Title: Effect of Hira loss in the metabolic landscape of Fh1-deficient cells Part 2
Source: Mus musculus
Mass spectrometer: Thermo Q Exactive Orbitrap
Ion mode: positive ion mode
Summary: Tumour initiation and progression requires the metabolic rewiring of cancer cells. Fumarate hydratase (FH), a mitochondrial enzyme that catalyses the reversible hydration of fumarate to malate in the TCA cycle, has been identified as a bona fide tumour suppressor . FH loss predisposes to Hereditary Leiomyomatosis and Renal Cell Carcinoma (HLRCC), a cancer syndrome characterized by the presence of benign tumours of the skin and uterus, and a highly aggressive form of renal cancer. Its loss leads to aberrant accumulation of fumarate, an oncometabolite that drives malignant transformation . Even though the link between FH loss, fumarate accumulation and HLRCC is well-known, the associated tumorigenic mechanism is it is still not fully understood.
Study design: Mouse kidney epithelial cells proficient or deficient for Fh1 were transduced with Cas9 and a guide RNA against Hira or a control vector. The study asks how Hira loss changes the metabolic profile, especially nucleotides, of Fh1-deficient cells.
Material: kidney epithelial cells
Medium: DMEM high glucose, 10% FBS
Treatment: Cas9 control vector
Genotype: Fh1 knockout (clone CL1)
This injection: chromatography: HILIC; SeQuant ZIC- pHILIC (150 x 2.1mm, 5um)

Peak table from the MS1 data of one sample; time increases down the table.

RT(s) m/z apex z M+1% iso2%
603 365.078 1.9e5 - - -
603 389.146 1.9e5 - - -
603 156.131 1.8e5 - - -
603 231.097 1.6e5 - - -
603 361.222 1.4e5 - - -
603 93.045 1.3e5 - - -
603 177.054 1.3e5 - - -
603 554.184 1.3e5 - - -
603 240.170 1.2e5 - - -
603 146.081 1.2e5 - - -
604 403.232 8.2e5 - - -
604 136.062 4.3e5 - - -
604 279.159 2.9e5 - - -
604 236.073 2.5e5 - - -
604 347.170 2.3e5 - - -
604 157.097 2.2e5 - - -
604 401.195 2.1e5 - - -
604 160.097 2.0e5 - - -
604 153.991 2.0e5 - - -
604 213.121 1.9e5 - - -
604 84.064 1.7e5 - - -
604 180.159 1.6e5 - - -
604 468.111 1.4e5 - - -
604 107.070 1.3e5 - - -
604 560.205 1.2e5 - - -
606 98.984 7.3e5 - - -
606 212.087 6.1e5 - - -
606 241.154 5.6e5 - - -
606 335.095 3.1e5 - - -
606 298.096 2.7e5 - - -
606 123.055 2.2e5 - - -
606 216.066 2.0e5 - - -
606 172.097 1.9e5 - - -
606 193.134 1.8e5 - - -
606 156.130 1.7e5 - - -
606 389.104 1.5e5 - - -
606 203.223 1.5e5 - - -
606 200.041 1.5e5 - - -
606 208.170 1.4e5 - - -
606 212.057 1.3e5 - - -
606 130.159 1.3e5 - - -
606 253.179 1.3e5 - - -
607 315.158 1.2e6 1 14 -
607 309.129 5.7e5 - - -
607 276.195 4.7e5 - - -
607 212.181 2.8e5 - - -
607 105.074 2.8e5 - - -
607 288.253 2.6e5 - - -
607 546.182 2.6e5 - - -
607 313.175 2.3e5 - - -
607 163.054 2.2e5 - - -
607 212.128 2.2e5 - - -
607 228.123 2.1e5 - - -
607 425.178 1.9e5 - - -
607 212.008 1.9e5 - - -
607 142.086 1.8e5 - - -
607 212.013 1.7e5 - - -
607 127.087 1.4e5 - - -
607 164.136 1.4e5 - - -
607 150.112 1.3e5 - - -
607 461.138 1.3e5 - - -
607 239.149 1.2e5 - - -
607 275.258 1.2e5 - - -
607 432.068 1.2e5 - - -
607 401.247 1.1e5 - - -
608 84.044 4.9e5 - - -
608 146.980 2.9e5 - - -
608 151.096 2.7e5 - - -
608 332.185 1.8e5 - - -
608 191.128 1.6e5 - - -
608 275.103 1.5e5 - - -
608 305.159 1.2e5 - - -
608 190.050 1.2e5 - - -
610 656.252 3.8e5 - - -
610 189.123 2.9e5 - - -
610 82.053 2.4e5 - - -
610 116.071 1.9e5 - - -
610 288.225 1.6e5 - - -
610 447.160 1.6e5 - - -
610 192.040 1.6e5 - - -
610 142.123 1.2e5 - - -
611 250.051 7.7e5 - - -
611 136.022 5.3e5 - - -
611 424.186 3.6e5 - - -
611 196.080 3.4e5 - - -
611 332.005 3.3e5 - - -
611 131.107 2.3e5 - - -
611 224.128 1.8e5 - - -
611 245.150 1.5e5 - - -
611 325.127 1.3e5 - - -
612 146.092 5.1e5 - - -
612 381.145 4.2e5 - - -
612 195.122 2.9e5 - - -
612 402.128 2.9e5 - - -
612 359.091 1.6e5 - - -
613 98.984 7.5e5 - - -
613 185.032 4.7e5 - - -
613 212.063 2.0e5 - - -
615 147.126 1.3e6 - - -
615 380.146 4.6e5 - - -
615 97.040 2.9e5 - - -
615 136.112 2.9e5 - - -
616 89.071 1.4e5 - - -
617 130.029 4.3e5 - - -
617 80.049 3.8e5 - - -
617 405.209 3.7e5 - - -
618 388.254 4.8e5 - - -
618 125.071 4.1e5 - - -
618 221.138 1.7e5 - - -
618 85.028 1.5e5 - - -
620 151.048 1.0e6 - - -
620 98.984 8.1e5 - - -
620 112.039 4.5e5 - - -
620 172.073 2.2e5 - - -
620 91.988 1.7e5 - - -
621 79.021 1.3e6 - - -
621 147.099 1.2e6 - - -
621 147.065 9.7e5 - - -
621 340.153 7.4e5 - - -
621 810.131 7.2e5 - - -
621 85.052 2.1e5 - - -
621 75.031 1.9e5 - - -
621 461.183 1.9e5 - - -
622 130.042 1.2e6 - - -
622 130.036 1.1e6 - - -
622 230.113 9.3e5 - - -
622 170.062 6.3e5 - - -
625 250.047 5.5e5 - - -
625 149.077 3.4e5 - - -
625 294.149 3.1e5 - - -
626 87.055 1.7e5 - - -
627 152.032 7.0e5 - - -
627 191.040 5.7e5 - - -
627 147.108 2.9e5 - - -
628 190.118 6.2e5 - - -
628 380.146 5.8e5 - - -
628 286.151 5.0e5 - - -
628 128.071 3.4e5 - - -
628 166.086 2.3e5 - - -
628 116.034 2.2e5 - - -
628 477.161 2.0e5 - - -
630 445.165 1.3e6 1 20 -
630 315.127 6.3e5 - - -
630 171.149 5.5e5 - - -
630 141.113 5.3e5 - - -
630 346.031 3.1e5 - - -
630 173.092 1.8e5 - - -
631 246.181 5.4e5 - - -
631 129.139 3.2e5 - - -
631 72.044 3.0e5 - - -
631 416.055 2.9e5 - - -
631 99.055 2.6e5 - - -
631 337.109 2.4e5 - - -
631 564.358 2.3e5 - - -
631 492.280 1.8e5 - - -
631 171.110 1.7e5 - - -
631 343.164 1.7e5 - - -
631 164.136 1.7e5 - - -
631 173.081 1.5e5 - - -
632 250.051 6.3e5 - - -
632 178.059 2.7e5 - - -
632 418.053 2.5e5 - - -
632 656.251 2.4e5 - - -
632 138.066 1.4e5 - - -
632 280.092 1.4e5 - - -
633 367.164 8.5e5 - - -
633 273.051 7.9e5 - - -
633 157.097 2.6e5 - - -
633 536.165 2.5e5 - - -
633 212.182 2.4e5 - - -
633 107.070 1.8e5 - - -
633 576.192 1.3e5 - - -
633 365.105 1.3e5 - - -
635 230.186 5.0e5 - - -
635 484.139 3.3e5 - - -
635 302.146 2.9e5 - - -
635 304.161 2.5e5 - - -
635 206.048 2.4e5 - - -
635 97.040 2.2e5 - - -
635 130.159 1.5e5 - - -
636 257.149 2.8e5 - - -
636 163.053 1.9e5 - - -
636 441.102 1.5e5 - - -
636 164.067 1.3e5 - - -
636 100.039 1.3e5 - - -
636 139.018 1.2e5 - - -
636 108.081 1.2e5 - - -
636 151.032 1.2e5 - - -
637 157.170 4.5e5 - - -
637 90.091 4.2e5 - - -
637 344.034 2.4e5 - - -
637 313.176 2.2e5 - - -
637 258.145 1.5e5 - - -
637 146.081 1.5e5 - - -
637 122.027 1.3e5 - - -
637 208.170 1.3e5 - - -
637 172.097 1.2e5 - - -
637 132.065 1.2e5 - - -
638 98.984 6.6e5 - - -
638 462.157 6.3e5 1 18 -
